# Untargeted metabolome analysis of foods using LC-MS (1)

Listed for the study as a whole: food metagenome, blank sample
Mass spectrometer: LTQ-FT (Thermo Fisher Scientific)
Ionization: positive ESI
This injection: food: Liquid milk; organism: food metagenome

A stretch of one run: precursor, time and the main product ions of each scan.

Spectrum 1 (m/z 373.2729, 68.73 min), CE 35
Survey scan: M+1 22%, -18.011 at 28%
338.349 13
356.303 100

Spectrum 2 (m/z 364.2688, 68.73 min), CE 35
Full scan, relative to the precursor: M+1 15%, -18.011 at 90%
107.044 22
121.133 33
169.067 56
197.197 39
305.240 78
328.759 34
333.055 26
335.319 21
346.412 70
347.219 100

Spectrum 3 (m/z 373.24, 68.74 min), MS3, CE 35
319.307 5
337.344 15
355.321 100

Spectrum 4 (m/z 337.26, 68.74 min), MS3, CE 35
135.104 5
157.155 7
168.937 5
181.111 7
209.216 5
223.261 6
241.142 6
251.085 5
261.309 9
319.360 100

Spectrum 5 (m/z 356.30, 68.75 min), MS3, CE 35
214.266 11
224.121 11
227.072 15
228.249 30
241.020 10
245.366 16
261.074 10
320.324 45
327.412 11
338.373 100

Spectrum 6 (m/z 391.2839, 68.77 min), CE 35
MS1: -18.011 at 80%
127.016 25
149.014 58
261.099 15
279.848 29
324.986 16
341.233 15
342.952 39
357.092 29
374.193 100
374.883 14

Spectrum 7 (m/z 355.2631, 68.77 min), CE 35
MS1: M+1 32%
145.135 5
187.074 6
199.077 11
201.049 8
209.208 11
227.210 18
241.285 7
245.172 6
255.120 6
337.340 100

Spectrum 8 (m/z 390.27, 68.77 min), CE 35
206.816 8
283.312 4
308.129 7
337.414 9
340.043 4
341.327 100
355.162 24
372.407 35
373.291 14

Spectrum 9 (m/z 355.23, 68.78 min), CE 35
158.998 7
186.980 9
213.027 6
227.161 12
241.080 8
245.174 14
249.312 7
255.131 7
319.288 23
337.235 100

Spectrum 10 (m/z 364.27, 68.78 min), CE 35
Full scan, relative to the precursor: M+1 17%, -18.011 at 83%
143.061 25
305.127 46
310.138 18
322.942 33
328.721 75
333.137 16
344.300 23
346.213 91
347.015 100
354.908 16

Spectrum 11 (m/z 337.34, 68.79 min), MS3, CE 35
131.064 7
143.186 7
173.186 12
195.020 8
225.197 10
243.204 21
281.422 7
293.292 8
309.522 11
319.291 100

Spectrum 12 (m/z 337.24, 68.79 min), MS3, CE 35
170.946 6
180.990 6
209.257 7
225.175 5
253.100 6
266.734 17
283.324 7
301.285 6
309.265 15
319.189 100

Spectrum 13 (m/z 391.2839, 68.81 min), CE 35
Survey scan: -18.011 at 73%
149.006 77
150.000 34
183.030 28
278.889 37
280.071 88
343.269 67
356.213 39
361.134 32
374.106 100
374.959 36

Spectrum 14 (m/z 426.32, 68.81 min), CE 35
355.266 17
373.218 100
390.998 12
408.072 10

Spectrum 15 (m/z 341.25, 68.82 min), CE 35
245.128 4
252.973 5
323.343 100

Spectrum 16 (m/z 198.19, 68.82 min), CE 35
80.982 40
95.034 37
96.952 100
107.009 52
111.006 58
113.869 35
121.010 77
124.993 45
128.074 35
180.137 35

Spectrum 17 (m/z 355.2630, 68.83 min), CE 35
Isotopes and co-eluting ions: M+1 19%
145.172 6
201.156 6
213.045 14
227.136 10
241.172 5
255.223 6
261.267 8
313.708 16
319.266 18
337.298 100

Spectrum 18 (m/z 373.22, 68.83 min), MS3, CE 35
319.340 9
337.265 13
355.389 100
364.827 4

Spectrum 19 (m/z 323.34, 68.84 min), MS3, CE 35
165.111 15
168.952 32
197.167 37
209.273 31
225.237 17
245.294 67
247.371 16
253.139 27
279.187 23
305.373 100

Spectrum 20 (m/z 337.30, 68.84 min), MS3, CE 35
198.861 6
207.215 6
211.115 5
227.283 15
251.021 5
255.273 6
269.401 8
279.495 5
309.202 10
319.239 100

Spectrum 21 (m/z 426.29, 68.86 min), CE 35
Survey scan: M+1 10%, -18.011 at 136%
355.255 19
373.260 100
390.982 15

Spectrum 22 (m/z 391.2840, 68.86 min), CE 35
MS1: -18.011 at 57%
148.845 52
151.165 29
166.861 32
167.790 18
261.846 23
279.094 39
279.950 37
343.165 52
356.342 27
374.172 100

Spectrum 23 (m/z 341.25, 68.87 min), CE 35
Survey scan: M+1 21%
246.997 5
323.335 100

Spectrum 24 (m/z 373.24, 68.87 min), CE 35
355.333 100

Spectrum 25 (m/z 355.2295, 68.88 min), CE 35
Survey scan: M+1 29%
144.981 4
156.894 8
170.872 6
195.031 4
221.102 6
244.752 10
253.271 6
313.925 18
319.176 15
337.326 100

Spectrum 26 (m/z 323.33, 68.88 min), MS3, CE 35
151.042 12
164.917 11
177.164 10
197.107 21
219.495 10
241.068 10
245.149 19
247.286 40
305.325 100
307.253 14

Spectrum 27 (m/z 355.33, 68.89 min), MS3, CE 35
199.265 16
209.146 17
213.110 15
221.290 11
227.001 26
241.225 18
245.235 28
273.205 9
319.384 48
337.354 100

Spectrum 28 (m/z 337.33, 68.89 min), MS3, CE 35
146.999 9
193.322 10
201.332 24
227.209 19
231.087 12
239.115 12
243.216 21
291.343 12
301.242 17
319.285 100

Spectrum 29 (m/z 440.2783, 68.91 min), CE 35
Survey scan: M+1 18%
184.025 22
422.377 100

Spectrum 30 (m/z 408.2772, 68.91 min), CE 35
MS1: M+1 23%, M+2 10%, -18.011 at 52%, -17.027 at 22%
225.051 25
240.191 26
282.908 19
323.204 22
341.287 59
355.242 86
368.248 33
372.867 23
390.386 81
391.284 100

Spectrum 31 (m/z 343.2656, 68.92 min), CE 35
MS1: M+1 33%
307.274 4
325.286 100

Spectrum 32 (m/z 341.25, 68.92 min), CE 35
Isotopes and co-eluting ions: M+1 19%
247.152 6
323.275 100

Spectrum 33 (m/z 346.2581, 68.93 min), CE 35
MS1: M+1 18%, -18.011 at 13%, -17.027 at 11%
232.001 10
235.036 12
241.057 27
275.203 40
293.100 15
297.237 33
311.114 16
315.222 26
328.196 100
329.195 20

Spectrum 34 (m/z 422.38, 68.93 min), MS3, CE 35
166.104 12
227.411 5
296.304 31
352.472 5
363.426 100

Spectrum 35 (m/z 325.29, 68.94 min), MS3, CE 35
110.666 16
129.008 14
170.930 23
183.075 25
184.899 46
203.080 14
209.076 22
211.098 34
247.257 37
307.243 100

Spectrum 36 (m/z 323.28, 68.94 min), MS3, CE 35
183.040 13
184.879 23
197.059 18
205.153 14
227.134 11
245.336 20
247.076 41
253.183 12
277.313 11
305.277 100

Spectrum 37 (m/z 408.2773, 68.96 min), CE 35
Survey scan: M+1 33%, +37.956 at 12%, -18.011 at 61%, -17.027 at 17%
187.794 14
257.033 21
286.949 12
323.272 16
341.316 29
358.826 12
372.308 24
372.969 12
390.295 100
391.359 53

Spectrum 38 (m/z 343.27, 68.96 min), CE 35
307.227 6
325.319 100

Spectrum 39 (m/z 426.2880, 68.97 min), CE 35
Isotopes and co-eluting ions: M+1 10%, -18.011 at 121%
137.936 15
241.043 8
308.236 15
357.414 13
369.292 31
373.243 100
384.082 14
390.426 9
391.089 37
408.126 29

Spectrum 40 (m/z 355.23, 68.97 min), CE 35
227.238 4
295.223 5
313.974 11
319.333 8
337.240 100

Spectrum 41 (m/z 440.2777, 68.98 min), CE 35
183.991 28
241.170 4
422.384 100

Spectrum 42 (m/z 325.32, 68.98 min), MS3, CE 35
129.056 10
158.880 8
163.146 5
169.106 6
183.020 9
185.236 6
209.084 7
247.382 19
277.372 6
307.369 100

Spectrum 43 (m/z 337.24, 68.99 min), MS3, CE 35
142.988 8
144.861 16
160.988 14
187.293 10
201.227 11
236.334 9
243.493 8
257.966 8
295.170 9
319.363 100

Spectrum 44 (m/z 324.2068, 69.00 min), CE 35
268.136 100

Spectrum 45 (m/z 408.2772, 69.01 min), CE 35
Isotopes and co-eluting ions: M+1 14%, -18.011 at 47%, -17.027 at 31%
133.063 43
161.206 41
165.174 30
271.270 19
286.850 16
297.278 30
320.312 23
372.850 21
390.295 77
391.237 100

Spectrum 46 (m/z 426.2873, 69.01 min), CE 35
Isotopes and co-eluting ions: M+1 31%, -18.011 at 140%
128.826 28
282.320 15
372.726 22
373.436 100
385.035 12
388.965 9
391.044 30
396.324 26
408.192 77
409.475 36

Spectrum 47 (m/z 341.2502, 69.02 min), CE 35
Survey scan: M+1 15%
247.288 5
325.288 100

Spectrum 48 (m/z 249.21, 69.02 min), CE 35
172.863 100
175.068 4
231.043 10

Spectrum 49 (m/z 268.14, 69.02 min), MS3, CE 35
212.053 100
252.236 5

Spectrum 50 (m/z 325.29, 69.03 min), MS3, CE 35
150.924 14
169.063 15
201.119 12
211.309 32
225.134 17
247.303 48
251.201 11
269.416 19
289.453 20
307.205 100

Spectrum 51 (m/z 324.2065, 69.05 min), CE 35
268.160 100

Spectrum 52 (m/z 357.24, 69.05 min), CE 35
321.216 10
339.269 100

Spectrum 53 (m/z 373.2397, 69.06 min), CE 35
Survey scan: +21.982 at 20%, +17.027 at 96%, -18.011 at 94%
177.217 5
242.945 5
279.295 9
281.164 5
319.264 5
332.314 5
337.179 11
354.807 15
355.428 100

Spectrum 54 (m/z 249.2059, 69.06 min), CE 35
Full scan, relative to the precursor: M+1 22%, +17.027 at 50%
115.013 6
116.986 19
135.081 4
172.843 100
175.142 5
189.078 5
231.054 19
240.251 4

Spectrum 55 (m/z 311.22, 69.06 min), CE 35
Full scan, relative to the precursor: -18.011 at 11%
253.145 4
275.205 9
293.177 100

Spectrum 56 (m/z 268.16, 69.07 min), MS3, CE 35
212.088 100
252.076 7

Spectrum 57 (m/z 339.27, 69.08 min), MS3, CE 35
161.199 8
172.923 10
195.250 7
227.094 4
233.301 6
239.201 5
245.415 14
321.218 100

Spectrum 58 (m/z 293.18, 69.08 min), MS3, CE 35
122.856 26
175.336 26
191.240 16
193.311 18
197.128 23
215.341 13
235.072 24
247.039 22
251.051 14
275.290 100

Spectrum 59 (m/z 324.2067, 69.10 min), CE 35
268.162 100

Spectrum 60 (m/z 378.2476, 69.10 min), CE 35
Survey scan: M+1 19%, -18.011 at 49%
144.989 22
155.151 26
196.925 16
216.984 16
230.101 17
342.092 13
343.114 48
350.067 14
360.075 100
361.170 53

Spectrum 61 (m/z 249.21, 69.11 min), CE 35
116.969 11
172.936 100
174.900 20
193.245 7
230.977 13
232.135 6

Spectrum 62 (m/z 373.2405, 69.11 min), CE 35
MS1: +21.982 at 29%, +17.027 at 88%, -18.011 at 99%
281.348 6
337.277 22
355.321 100

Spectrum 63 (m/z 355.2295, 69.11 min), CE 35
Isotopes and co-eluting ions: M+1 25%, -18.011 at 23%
189.138 5
339.323 100

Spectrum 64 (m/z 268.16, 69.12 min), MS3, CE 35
212.141 100
252.011 5

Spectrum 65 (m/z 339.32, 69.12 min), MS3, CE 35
118.981 5
197.419 5
207.268 5
229.321 5
243.301 5
245.213 9
303.320 8
321.250 100

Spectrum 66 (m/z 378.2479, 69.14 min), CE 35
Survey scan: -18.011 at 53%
127.126 13
144.988 22
147.069 16
172.867 15
193.100 22
209.136 19
216.843 21
329.159 14
360.208 98
361.013 100

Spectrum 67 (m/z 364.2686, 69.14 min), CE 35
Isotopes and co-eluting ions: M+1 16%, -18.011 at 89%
109.128 6
122.986 6
184.973 11
189.232 14
239.106 9
245.163 6
253.210 6
305.214 56
346.161 33
347.224 100

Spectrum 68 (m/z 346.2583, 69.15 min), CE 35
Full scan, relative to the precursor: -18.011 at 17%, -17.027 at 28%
187.110 43
222.973 23
227.045 68
235.148 26
241.305 36
293.216 100
300.683 62

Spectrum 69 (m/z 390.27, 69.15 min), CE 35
217.074 5
323.359 5
341.344 100
344.183 5
354.101 8
355.177 49
359.098 12
373.252 33

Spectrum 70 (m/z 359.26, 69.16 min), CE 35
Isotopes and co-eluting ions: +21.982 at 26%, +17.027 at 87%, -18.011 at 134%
247.309 7
251.259 14
265.176 7
323.299 4
324.276 6
328.343 8
341.293 100

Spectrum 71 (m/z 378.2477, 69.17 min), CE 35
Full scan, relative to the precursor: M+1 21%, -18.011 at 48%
123.045 35
144.964 47
153.166 29
223.187 44
255.091 27
288.957 32
337.224 49
342.869 96
360.202 100
360.986 89

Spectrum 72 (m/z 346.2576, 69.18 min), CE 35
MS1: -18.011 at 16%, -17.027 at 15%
141.022 35
153.109 14
212.777 13
225.280 26
227.280 40
275.233 57
297.355 27
309.745 20
310.923 100
328.654 19

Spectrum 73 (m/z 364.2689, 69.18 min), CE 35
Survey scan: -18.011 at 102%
112.856 25
140.971 21
145.117 11
147.109 43
251.073 19
305.097 71
306.216 18
319.047 33
323.260 16
346.239 100

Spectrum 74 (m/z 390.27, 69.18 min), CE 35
341.298 100
346.279 10
354.315 5
355.226 27
359.104 15
370.726 5
372.157 7
372.909 26

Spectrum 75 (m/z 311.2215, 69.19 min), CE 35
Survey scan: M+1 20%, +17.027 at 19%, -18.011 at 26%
251.134 5
275.099 10
293.165 100

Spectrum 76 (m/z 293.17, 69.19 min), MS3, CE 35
98.997 8
136.934 8
141.196 9
197.077 19
208.923 8
211.005 18
235.297 7
257.143 9
265.405 16
275.264 100

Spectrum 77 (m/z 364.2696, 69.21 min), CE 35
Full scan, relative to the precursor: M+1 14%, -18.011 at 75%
151.876 18
176.889 23
203.179 24
277.243 23
297.225 15
305.092 100
323.163 33
329.212 19
346.267 49
347.250 79

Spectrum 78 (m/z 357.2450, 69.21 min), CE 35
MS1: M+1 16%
263.285 5
321.331 6
339.234 100

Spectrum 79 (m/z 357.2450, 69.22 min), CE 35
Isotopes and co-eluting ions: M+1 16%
169.063 6
184.928 5
239.032 5
251.231 25
265.307 12
295.766 5
341.279 100
349.929 8

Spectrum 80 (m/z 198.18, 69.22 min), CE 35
82.961 100
92.908 54
97.003 81
99.999 46
107.071 84
108.993 45
114.058 74
128.148 30
162.979 36
180.022 90

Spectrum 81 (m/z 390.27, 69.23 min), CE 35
169.066 6
303.149 5
323.302 5
341.260 100
355.222 55
359.269 13
372.887 31

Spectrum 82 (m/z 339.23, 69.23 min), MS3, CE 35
88.239 6
151.173 10
210.849 5
219.333 10
231.326 8
245.352 15
247.309 7
251.320 5
303.415 10
321.230 100

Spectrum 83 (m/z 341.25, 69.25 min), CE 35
163.012 5
247.210 6
323.386 100

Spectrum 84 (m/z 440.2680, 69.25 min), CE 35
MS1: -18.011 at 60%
135.008 48
146.879 27
193.035 75
213.228 22
222.220 39
367.785 44
395.377 56
399.175 56
404.913 29
422.390 100

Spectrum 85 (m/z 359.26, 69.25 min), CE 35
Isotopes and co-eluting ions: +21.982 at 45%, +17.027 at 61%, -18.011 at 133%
119.130 16
290.107 5
304.221 5
341.259 100

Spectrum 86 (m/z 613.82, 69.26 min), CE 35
567.053 36
578.364 27
579.678 100
596.192 59

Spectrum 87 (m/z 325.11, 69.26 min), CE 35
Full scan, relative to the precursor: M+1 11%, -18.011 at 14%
212.074 4
213.132 5
268.202 100
269.165 87
289.035 7
307.163 26

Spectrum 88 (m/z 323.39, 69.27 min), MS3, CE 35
169.204 34
187.141 20
197.101 87
211.265 22
239.139 31
247.399 37
251.347 35
267.417 23
281.141 31
305.313 100

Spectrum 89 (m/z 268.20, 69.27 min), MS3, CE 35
124.772 4
184.062 4
212.127 100
213.013 12
252.034 9

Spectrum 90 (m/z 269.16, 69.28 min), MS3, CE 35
212.082 36
213.023 100
253.267 5

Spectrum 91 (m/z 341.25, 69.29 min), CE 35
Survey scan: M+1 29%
245.013 4
267.037 5
323.290 100

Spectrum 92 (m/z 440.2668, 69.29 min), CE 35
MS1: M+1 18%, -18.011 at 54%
221.099 28
243.095 14
340.876 81
397.264 39
405.222 100
408.996 21
409.916 53
422.402 84

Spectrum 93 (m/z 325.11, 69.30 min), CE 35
232.851 4
268.162 78
269.243 100
288.975 19
307.321 27

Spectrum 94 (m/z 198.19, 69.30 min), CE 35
66.946 33
70.989 14
82.952 100
92.972 27
96.928 56
98.090 19
99.880 53
107.091 59
134.893 14
180.220 39

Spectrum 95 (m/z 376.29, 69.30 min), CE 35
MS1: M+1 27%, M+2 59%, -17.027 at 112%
165.013 12
169.078 14
180.218 16
222.893 19
267.263 14
270.786 18
327.270 36
341.284 100
358.183 53
359.139 59

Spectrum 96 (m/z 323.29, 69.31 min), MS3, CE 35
141.581 30
172.913 14
185.156 15
195.057 11
197.056 18
227.127 8
239.014 18
245.380 16
247.161 12
305.293 100

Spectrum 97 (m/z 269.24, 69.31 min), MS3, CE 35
167.282 6
212.498 33
213.181 100
253.333 16

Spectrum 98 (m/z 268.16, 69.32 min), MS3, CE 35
184.228 5
212.063 100
252.214 19

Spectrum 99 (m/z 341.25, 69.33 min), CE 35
135.024 9
247.148 6
251.261 8
305.331 4
323.297 100

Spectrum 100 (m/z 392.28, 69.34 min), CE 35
148.940 100
149.880 39
153.063 37
167.918 11
233.861 21
278.837 46
280.224 61
342.387 14
343.366 61
374.684 59

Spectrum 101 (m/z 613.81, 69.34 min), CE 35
442.481 13
443.210 15
541.057 22
570.236 20
577.269 28
595.633 100

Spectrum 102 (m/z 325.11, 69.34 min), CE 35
268.148 100
269.224 71
288.880 6
307.374 10

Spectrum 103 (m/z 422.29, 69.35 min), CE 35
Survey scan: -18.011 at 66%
159.093 39
168.911 34
233.236 51
235.213 38
283.299 62
285.157 38
297.247 49
319.225 27
355.335 46
404.107 100

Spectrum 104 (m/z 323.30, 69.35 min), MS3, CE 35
179.428 41
183.030 59
197.223 44
203.202 50
237.247 38
241.443 100
277.237 51
287.265 66
289.321 92
305.245 94

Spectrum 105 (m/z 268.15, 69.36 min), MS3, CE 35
212.085 100
252.136 7

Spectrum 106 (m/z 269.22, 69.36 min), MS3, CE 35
139.214 5
212.190 30
213.086 100
253.135 9

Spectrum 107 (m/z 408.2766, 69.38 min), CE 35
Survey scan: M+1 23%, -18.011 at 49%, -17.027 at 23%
149.880 28
161.105 15
183.190 50
185.172 18
261.315 32
323.238 71
337.343 100
341.064 10
362.681 50
391.316 51

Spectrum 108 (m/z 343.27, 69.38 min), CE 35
325.255 100

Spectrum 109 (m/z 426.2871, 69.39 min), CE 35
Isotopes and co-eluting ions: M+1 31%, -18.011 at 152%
130.991 10
195.180 10
217.161 14
269.062 20
276.721 29
367.760 11
368.909 12
383.254 20
385.243 25
408.298 100

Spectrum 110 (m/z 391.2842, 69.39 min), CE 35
148.839 50
161.160 14
167.010 28
187.205 23
261.727 46
279.957 43
283.244 24
342.986 35
374.184 100
376.813 18

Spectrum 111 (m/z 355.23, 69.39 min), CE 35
156.997 5
171.050 16
227.145 6
255.236 5
261.238 7
314.104 8
337.298 100

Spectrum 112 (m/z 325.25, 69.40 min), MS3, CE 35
108.981 10
135.027 9
168.980 12
185.182 9
197.189 8
209.251 13
225.169 7
247.156 30
269.303 10
307.242 100

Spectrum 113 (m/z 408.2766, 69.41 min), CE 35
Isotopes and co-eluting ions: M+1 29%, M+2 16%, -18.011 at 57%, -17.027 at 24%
259.049 39
265.252 17
323.373 20
337.120 57
341.234 100
355.338 31
359.211 32
377.132 15
399.281 14
400.329 17

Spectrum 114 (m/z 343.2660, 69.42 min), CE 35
307.199 11
325.353 100

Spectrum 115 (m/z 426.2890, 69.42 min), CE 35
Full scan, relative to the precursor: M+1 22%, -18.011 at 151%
147.062 61
212.947 27
335.956 90
339.223 80
367.258 94
368.333 33
373.011 52
407.322 92
408.181 100
409.065 40

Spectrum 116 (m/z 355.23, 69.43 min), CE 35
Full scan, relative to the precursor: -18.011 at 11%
313.835 14
337.183 100

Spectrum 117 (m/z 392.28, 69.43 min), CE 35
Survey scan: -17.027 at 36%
127.083 27
148.961 94
149.880 100
166.940 27
167.901 29
279.997 49
343.248 51
356.803 21
361.085 36
375.385 39

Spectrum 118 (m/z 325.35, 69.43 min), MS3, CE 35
108.890 8
117.041 7
169.060 5
211.234 5
243.089 5
247.275 26
249.363 8
255.044 5
307.250 100
